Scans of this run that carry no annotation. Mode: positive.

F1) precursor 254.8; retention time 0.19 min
strong (>30%): 196.7
medium (5-30%): 237.0 195.9 195.0 194.0 80.7
weak (<5%): 238.1 236.0 220.0 212.0 186.8 138.8

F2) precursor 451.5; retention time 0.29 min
strong (>30%): 434.2 433.2 392.8 392.0 382.7 334.8 216.8
medium (5-30%): 432.1 394.0 384.0 335.8 332.9 325.0 218.8

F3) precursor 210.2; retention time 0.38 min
strong (>30%): 146.8 145.9 82.6
medium (5-30%): 192.9 192.0 190.9 181.0 80.6
weak (<5%): 194.0 183.0 170.8 167.0 165.9 62.7

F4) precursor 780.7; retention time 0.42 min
strong (>30%): 722.4 721.4 664.3 662.4
medium (5-30%): 761.4 726.3 720.4 712.6 548.6 546.5
weak (<5%): 762.4 654.5 597.5 497.4

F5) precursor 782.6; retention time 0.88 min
strong (>30%): 724.3 722.4 666.4 664.4
medium (5-30%): 723.4 714.5 665.9 662.4 550.5 548.5
weak (<5%): 763.3 728.3 656.6 546.6

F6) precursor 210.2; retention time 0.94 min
strong (>30%): 146.8 145.8 82.7
medium (5-30%): 192.9 191.9 191.0 180.9 166.0 80.7
weak (<5%): 194.1 183.0 170.9 167.0 62.7

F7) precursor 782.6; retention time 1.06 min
strong (>30%): 724.4 722.4 666.4 664.4
medium (5-30%): 723.4 714.5 665.9 663.8 662.4 550.5 548.5
weak (<5%): 763.3 728.4 546.6

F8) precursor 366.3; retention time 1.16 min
strong (>30%): 347.0 305.0 202.9
medium (5-30%): 348.0 308.8 307.0 306.0 203.9 184.9
weak (<5%): 349.0 335.0 317.0 275.0 245.0

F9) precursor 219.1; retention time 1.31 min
strong (>30%): 82.7
medium (5-30%): 201.0 176.9 175.9 158.9 150.7 90.7 80.7
weak (<5%): 202.9 201.9 200.0 174.9 151.9 144.9

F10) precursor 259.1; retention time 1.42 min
strong (>30%): 200.7 198.8
medium (5-30%): 241.0 199.9 140.8 80.7
weak (<5%): 240.0 190.9 154.9 142.8 138.8 133.0 104.0 82.7

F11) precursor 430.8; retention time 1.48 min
strong (>30%): 372.7 314.7 312.7 198.8 196.7
medium (5-30%): 413.1 371.9 370.7 362.9 315.8 313.8 311.8 304.9 256.9

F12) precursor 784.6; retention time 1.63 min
strong (>30%): 726.4 668.3 666.4
medium (5-30%): 725.4 724.4 716.6 665.7 664.4 550.5 548.6
weak (<5%): 715.5 658.6 608.5 552.6

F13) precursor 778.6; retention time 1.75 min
strong (>30%): 720.4 662.4
medium (5-30%): 760.3 724.3 722.3 719.4 718.4 710.5 661.5 660.4 598.5 546.5 544.6 496.3

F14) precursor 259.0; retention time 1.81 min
strong (>30%): 200.7 198.7
medium (5-30%): 199.9 140.7 82.8 80.7
weak (<5%): 240.9 240.0 190.9 154.9 142.8 138.9 132.9 104.0

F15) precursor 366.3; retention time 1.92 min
strong (>30%): 347.0 305.0 203.0
medium (5-30%): 348.0 308.7 307.0 306.1 203.9 184.9
weak (<5%): 349.0 335.0 317.1 307.9 275.0

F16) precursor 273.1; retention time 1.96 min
strong (>30%): 254.9 213.9
medium (5-30%): 255.9 254.0 214.8 204.8 156.8 146.9 80.7
weak (<5%): 257.1 216.0 213.0 135.9 90.8

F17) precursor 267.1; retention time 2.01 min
strong (>30%): 208.7 203.0 198.8
medium (5-30%): 250.9 249.9 249.0 248.0 206.8 135.9
weak (<5%): 252.9 251.9 220.1 150.9 134.0

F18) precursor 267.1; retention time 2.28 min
strong (>30%): 208.8 203.0 198.8
medium (5-30%): 250.9 250.0 249.0 248.1 206.8 150.8 135.9 133.9
weak (<5%): 253.0 219.9 149.9

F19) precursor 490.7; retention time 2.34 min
strong (>30%): 374.7 372.7 256.7
medium (5-30%): 472.2 454.9 453.9 432.8 431.9 430.9 422.8 421.8 373.9 258.8 254.7

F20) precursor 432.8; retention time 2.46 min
strong (>30%): 374.8 374.0 372.8 365.0 316.7 315.9 314.7 198.7
medium (5-30%): 415.1 397.0 396.0 372.0 317.9 196.8

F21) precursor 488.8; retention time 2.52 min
strong (>30%): 372.6 370.6 256.7 254.7
medium (5-30%): 471.1 470.1 452.8 451.9 431.9 430.7 429.9 428.9 420.8 371.9

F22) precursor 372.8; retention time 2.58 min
strong (>30%): 256.8 254.7
medium (5-30%): 356.1 355.1 354.1 328.1 314.9 313.9 312.9 304.8
weak (<5%): 336.9 329.0 316.0 244.9

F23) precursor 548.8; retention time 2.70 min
strong (>30%): 432.6 430.6
medium (5-30%): 531.2 530.3 512.8 511.8 490.7 489.8 488.4 480.7 431.8 428.7 313.1 311.3

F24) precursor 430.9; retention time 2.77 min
strong (>30%): 372.7 314.7 312.7 196.7
medium (5-30%): 413.0 412.1 374.0 371.9 370.8 362.9 315.9 313.9 311.3 198.7

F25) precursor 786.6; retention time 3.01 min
strong (>30%): 728.4 670.5 669.9 668.4
medium (5-30%): 768.5 767.5 749.5 740.6 726.4 718.4 717.3 666.4 660.6 552.6

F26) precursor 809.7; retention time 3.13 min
strong (>30%): 750.4 749.4
medium (5-30%): 751.4 740.4 626.5 625.4
weak (<5%): 790.4 772.5 748.4 742.4 694.5 692.5 690.5 682.6

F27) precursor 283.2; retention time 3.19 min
strong (>30%): 267.0 266.0 264.9 246.8 244.8 214.8
medium (5-30%): 264.1 237.0 224.9 222.9 135.0 121.0 96.9 94.9

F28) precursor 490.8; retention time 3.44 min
strong (>30%): 374.6 372.7 256.7
medium (5-30%): 473.3 472.4 454.9 432.7 431.9 430.4 422.7 373.8 370.7 258.7 254.7

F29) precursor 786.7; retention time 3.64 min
strong (>30%): 728.3 670.4 668.3
medium (5-30%): 768.5 750.6 740.6 727.5 726.3 718.6 669.5 666.4 660.6 552.5 504.3

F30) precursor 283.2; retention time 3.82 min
strong (>30%): 266.9 265.9 264.9 246.8 244.7 214.8
medium (5-30%): 268.0 237.0 224.8 222.9 135.0 109.0 96.9 95.0

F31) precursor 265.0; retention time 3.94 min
strong (>30%): 206.8 196.7
medium (5-30%): 250.9 250.0 248.9 248.1 247.1 246.1 149.0 135.0 133.9
weak (<5%): 195.9 94.9 80.8

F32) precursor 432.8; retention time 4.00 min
strong (>30%): 374.7 372.8 316.7 314.7 198.8 196.8
medium (5-30%): 415.1 414.2 396.8 373.9 364.9 315.8 312.5 200.8

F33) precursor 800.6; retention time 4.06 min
strong (>30%): 742.4 740.4 732.6 684.4 682.4
medium (5-30%): 782.4 781.4 764.5 754.6 741.5 683.5 680.5 674.6 664.5

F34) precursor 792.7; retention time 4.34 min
strong (>30%): 734.4 733.3
medium (5-30%): 774.5 746.6 738.4 732.4 724.4 676.5 675.6 674.5 666.5 610.5 609.4
weak (<5%): 756.4

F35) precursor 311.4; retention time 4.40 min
strong (>30%): 292.9 252.8 250.7 134.9 121.0
medium (5-30%): 294.1 253.9 176.0 149.1 142.9 111.0 109.0 96.9 94.9

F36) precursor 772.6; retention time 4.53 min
strong (>30%): 736.6 726.6 718.4 714.5 713.5 704.4 666.5 656.5 655.6 654.6 646.6
medium (5-30%): 754.6 712.5 703.5

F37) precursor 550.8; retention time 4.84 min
strong (>30%): 434.6 432.5 298.3
medium (5-30%): 532.4 514.8 495.3 492.6 490.6 482.8 433.8 430.7 314.7 313.2 299.4

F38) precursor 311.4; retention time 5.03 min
strong (>30%): 293.0 252.8 250.8 175.9 134.9 121.0
medium (5-30%): 294.1 254.0 242.9 181.0 149.0 106.9 96.9 95.0

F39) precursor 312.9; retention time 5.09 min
strong (>30%): 254.8 196.8
medium (5-30%): 296.2 295.1 294.1 266.9 257.2 253.9 252.8 244.9 239.1 176.0 134.9 109.0

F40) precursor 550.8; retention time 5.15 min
strong (>30%): 492.6 434.6 432.6 298.3
medium (5-30%): 532.4 514.8 495.3 490.5 482.8 433.8 431.9 430.7 313.3 299.4

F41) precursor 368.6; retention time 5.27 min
strong (>30%): 310.8 308.7
medium (5-30%): 351.0 350.0 332.9 309.9 308.0 301.0 300.0 281.1 252.9 250.9 232.8 135.0

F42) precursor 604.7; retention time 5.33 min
strong (>30%): 488.5 486.6
medium (5-30%): 586.6 585.5 546.6 545.6 544.6 536.7 485.7 372.7 321.3 265.2 247.2
weak (<5%): 266.2

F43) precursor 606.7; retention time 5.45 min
strong (>30%): 490.6 488.5
medium (5-30%): 588.5 551.3 548.6 547.7 546.6 538.6 495.3 490.0 486.7 480.7 374.7 372.7

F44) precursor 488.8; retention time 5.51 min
strong (>30%): 372.7 370.7 256.7 254.7
medium (5-30%): 430.7 429.9 428.9 420.8 371.8
weak (<5%): 471.2 470.1 401.1 369.8 196.8

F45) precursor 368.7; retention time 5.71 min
strong (>30%): 310.8 308.7
medium (5-30%): 351.1 350.1 332.9 311.8 309.9 308.0 301.0 300.0 252.9 250.9 232.9 135.0

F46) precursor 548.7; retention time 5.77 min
strong (>30%): 432.6 430.6
medium (5-30%): 530.4 490.6 489.6 488.6 480.8 432.0 428.8 313.1
weak (<5%): 512.7 430.0 314.8 311.3

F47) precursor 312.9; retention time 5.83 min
strong (>30%): 254.9 196.8
medium (5-30%): 296.1 295.0 294.1 266.9 257.2 253.9 252.9 244.8 239.1 176.0 134.9 95.0

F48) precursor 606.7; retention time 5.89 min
strong (>30%): 490.6 488.5
medium (5-30%): 551.2 548.6 547.7 546.6 538.6 489.6 374.7 372.6
weak (<5%): 588.5 587.5 495.4 486.6

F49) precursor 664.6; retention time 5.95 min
strong (>30%): 607.3 606.5 548.5 546.5
medium (5-30%): 646.4 608.3 604.6 596.6 551.2 547.7 545.6 544.6 432.7 430.7

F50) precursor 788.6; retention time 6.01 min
strong (>30%): 730.4 728.4 720.4 672.5 670.4 662.6
medium (5-30%): 770.5 752.7 742.6 729.5 671.7 668.4 652.6 506.3

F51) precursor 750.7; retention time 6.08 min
strong (>30%): 732.5 682.4 634.6 632.6 626.5 625.4 624.5
medium (5-30%): 733.6 731.5 714.6 704.6 692.6 633.7 496.4

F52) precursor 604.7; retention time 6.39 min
strong (>30%): 488.6 486.6
medium (5-30%): 586.5 585.6 547.4 546.4 544.5 536.7 487.7 486.0 372.8 370.6 321.3 265.1

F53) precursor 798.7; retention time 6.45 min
strong (>30%): 740.5 738.4 682.4 680.4
medium (5-30%): 780.5 779.5 752.5 744.4 739.5 730.4 681.5 672.6 662.6 564.5

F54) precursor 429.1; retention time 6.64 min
strong (>30%): 370.7 312.7 310.9 196.7
medium (5-30%): 411.8 410.9 410.2 392.8 369.9 368.8 360.8 340.9 311.8 301.2

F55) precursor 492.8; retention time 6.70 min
strong (>30%): 434.7 376.7 374.7 258.7 256.7
medium (5-30%): 475.0 474.1 433.8 432.8 424.9 375.8 372.7 260.8 254.8

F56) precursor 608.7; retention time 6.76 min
strong (>30%): 551.3 550.6 492.6 492.1 490.5
medium (5-30%): 590.6 589.5 552.2 549.6 548.5 540.7 495.3 488.7 374.7

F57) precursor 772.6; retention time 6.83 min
strong (>30%): 754.5 736.6 726.5 714.4 713.4 704.6 666.5 656.5 655.5 654.5 646.7
medium (5-30%): 718.5 712.5 664.5

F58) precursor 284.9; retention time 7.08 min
strong (>30%): 268.9
medium (5-30%): 268.0 266.9 266.0 216.8
weak (<5%): 246.9 240.9 238.9 226.9 226.0 224.9 169.9 152.0 94.9

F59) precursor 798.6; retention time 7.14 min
strong (>30%): 740.3 738.4 682.4 680.4
medium (5-30%): 780.4 779.4 762.5 752.6 739.4 730.5 730.0 681.5 678.5 672.6

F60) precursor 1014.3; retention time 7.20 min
strong (>30%): 995.1 978.3 956.3 898.4 896.4 782.4 780.4
medium (5-30%): 996.2 954.4 946.4 944.5 897.5 851.3 778.4

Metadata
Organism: Candida catenulata
Mass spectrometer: LTQ FT
Method: flow-probe liquid microjunction sampling, LTQ FT, MS1
Material: microbial culture
Data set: 40 Microbial Strains Worldwide Real-Time Metabolomics Using Flow-Probe Raw Thermo Files
